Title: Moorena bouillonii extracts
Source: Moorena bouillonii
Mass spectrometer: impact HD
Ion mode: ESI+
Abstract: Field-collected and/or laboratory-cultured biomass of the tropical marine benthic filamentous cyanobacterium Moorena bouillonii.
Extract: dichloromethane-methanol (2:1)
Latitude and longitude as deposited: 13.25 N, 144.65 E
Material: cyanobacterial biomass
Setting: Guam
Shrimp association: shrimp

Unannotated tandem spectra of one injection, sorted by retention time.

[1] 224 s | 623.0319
623.0319:100,
540.0041:88,
477.9852:34,
558.0153:29,
393.9632:21,
475.9899:20,
455.9830:20,
413.9706:14,
415.9666:13,
541.0067:11,
331.9440:11,
351.9512:8,
289.9303:6,
457.9788:5,
210.1313:5,
269.9234:5,
290.9156:4,
478.9814:4,
353.9468:4,
395.9601:4,
373.9574:4,
329.9473:4,
291.9272:4,
333.9391:4,
287.9343:4

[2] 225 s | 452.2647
348.2805:100,
384.2579:62,
362.2974:35,
349.2837:29,
120.0752:23,
398.2747:22,
386.2563:17,
385.2603:16,
420.2357:13,
416.2859:11,
102.0620:7,
422.2328:7,
399.2794:7,
452.2618:6,
363.3008:6,
380.3090:6,
434.2508:6,
400.2733:6,
88.0444:5,
436.2494:4,
418.2833:4,
421.2389:4,
130.0600:3,
350.2860:3,
417.2913:2,
387.2590:2,
121.0780:2,
142.0617:2,
370.2414:2,
435.2581:2,
423.2308:2,
381.3126:1,
364.3035:1,
412.2347:1

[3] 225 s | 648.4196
648.4200:100,
362.1863:24,
262.1269:22,
394.2126:19,
489.2891:13,
616.3922:8,
521.3168:7,
210.1312:7,
294.1565:6,
395.2159:4,
363.1907:4,
522.3226:4,
263.1296:3,
493.2870:3,
366.1783:3,
617.3928:3,
239.0759:2,
211.1352:2,
490.2915:2,
395.1584:2,
100.0836:2,
238.0843:2,
434.2379:2,
481.3032:2,
295.1611:1,
232.1163:1,
197.1123:1,
310.1479:1,
306.1252:1,
646.4376:1,
180.1168:1,
215.1284:1,
645.3570:1,
522.2665:1,
143.0468:1,
377.2368:1

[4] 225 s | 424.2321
356.2249:100,
392.2034:92,
394.2023:62,
120.0749:33,
406.2213:31,
370.2432:28,
408.2166:28,
358.2230:23,
357.2295:23,
393.2065:17,
88.0451:15,
424.2320:14,
114.1008:10,
386.2519:9,
105.0417:7,
407.2205:7,
348.2805:7,
100.0826:6,
409.2229:6,
102.0617:6,
371.2502:5,
422.3653:5,
422.2969:5,
372.2490:5,
385.2596:4,
320.2517:4,
395.2006:4,
252.1454:4,
121.0371:4,
422.2381:4,
121.0750:4,
373.2500:3,
123.0893:3,
142.0623:3

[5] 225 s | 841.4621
841.4603:100,
764.4080:8,
425.2104:7,
402.2899:5,
444.1905:4,
438.2681:4,
765.4075:3,
397.2997:3,
439.2228:3,
839.4388:2,
426.2094:2,
458.2083:2,
667.3676:2,
838.4868:2,
448.2167:1,
270.1924:1,
440.2311:1,
116.0422:1,
243.1534:1,
359.1294:1,
571.2783:1,
156.0795:1,
513.2770:1,
476.2456:1,
477.2432:1,
485.3232:1,
391.2814:1,
413.2220:1,
838.3409:1,
401.2610:1,
403.3022:1,
608.3174:1,
668.3679:1,
598.3291:1

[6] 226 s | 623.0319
623.0316:100,
540.0038:91,
477.9854:37,
558.0151:29,
393.9628:22,
475.9897:22,
455.9826:18,
413.9706:14,
415.9667:13,
331.9437:11,
541.0061:10,
351.9508:8,
289.9316:6,
457.9780:6,
333.9399:5,
395.9600:5,
353.9480:4,
287.9353:4,
210.1315:4,
373.9566:4,
291.9268:4,
478.9818:4,
269.9232:4,
329.9483:4

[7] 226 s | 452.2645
348.2807:100,
384.2588:95,
398.2751:37,
120.0748:30,
362.2970:29,
386.2567:28,
385.2614:24,
349.2838:20,
420.2365:15,
416.2849:15,
422.2340:11,
400.2722:10,
399.2777:8,
363.3008:8,
452.2652:7,
102.0623:7,
434.2528:6,
88.0443:6,
380.3085:6,
418.2828:6,
387.2578:5,
421.2411:4,
436.2507:4,
417.2880:3,
350.2886:3,
423.2364:2,
435.2551:2,
401.2733:2,
95.0556:1,
130.0609:1,
364.3083:1,
121.0777:1,
424.2341:1,
437.2567:1,
381.3113:1

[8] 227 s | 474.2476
402.2912:100,
438.2689:30,
403.2945:22,
440.2677:9,
439.2729:7,
404.2998:3,
370.2407:2,
441.2667:1

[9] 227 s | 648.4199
648.4198:100,
362.1871:22,
262.1266:22,
394.2137:18,
210.1324:9,
294.1562:8,
616.3927:8,
489.2926:7,
521.3177:6,
239.0770:4,
263.1297:3,
395.2221:3,
522.3195:3,
617.3961:3,
366.1810:2,
363.1935:2,
481.2992:2,
490.2870:2,
645.3483:2,
143.0476:2,
250.1262:1,
438.2647:1,
485.2893:1,
493.2944:1,
326.1756:1,
494.2832:1,
377.2303:1,
232.1144:1,
313.0868:1,
646.4075:1,
251.1314:1

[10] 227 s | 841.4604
841.4600:100,
764.4072:19,
438.2685:12,
458.2069:11,
359.1340:9,
156.0791:9,
425.2130:8,
402.2905:8,
444.1899:7,
270.1928:7,
397.2965:6,
439.2272:5,
839.4738:5,
128.0813:5,
838.4860:5,
213.1424:4,
116.0453:4,
667.3795:4,
445.1905:3,
474.2441:3,
571.3005:3,
765.4158:3,
608.3245:3,
180.0282:3,
391.2774:3,
839.3364:3,
439.2769:3,
130.0592:3,
360.1326:2,
459.2148:2,
440.2671:2,
535.3231:2,
390.2373:2,
263.1275:2,
398.3084:2,
722.3644:2

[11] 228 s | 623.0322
623.0322:100,
540.0043:74,
477.9854:28,
558.0155:26,
475.9896:17,
393.9638:16,
455.9824:13,
415.9662:11,
413.9715:10,
541.0062:8,
331.9449:8,
351.9517:6,
457.9789:5,
289.9313:5,
353.9474:4

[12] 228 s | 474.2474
438.2697:100,
402.2905:69,
440.2672:30,
439.2725:25,
403.2953:19,
441.2715:4,
404.2974:2,
370.2447:1
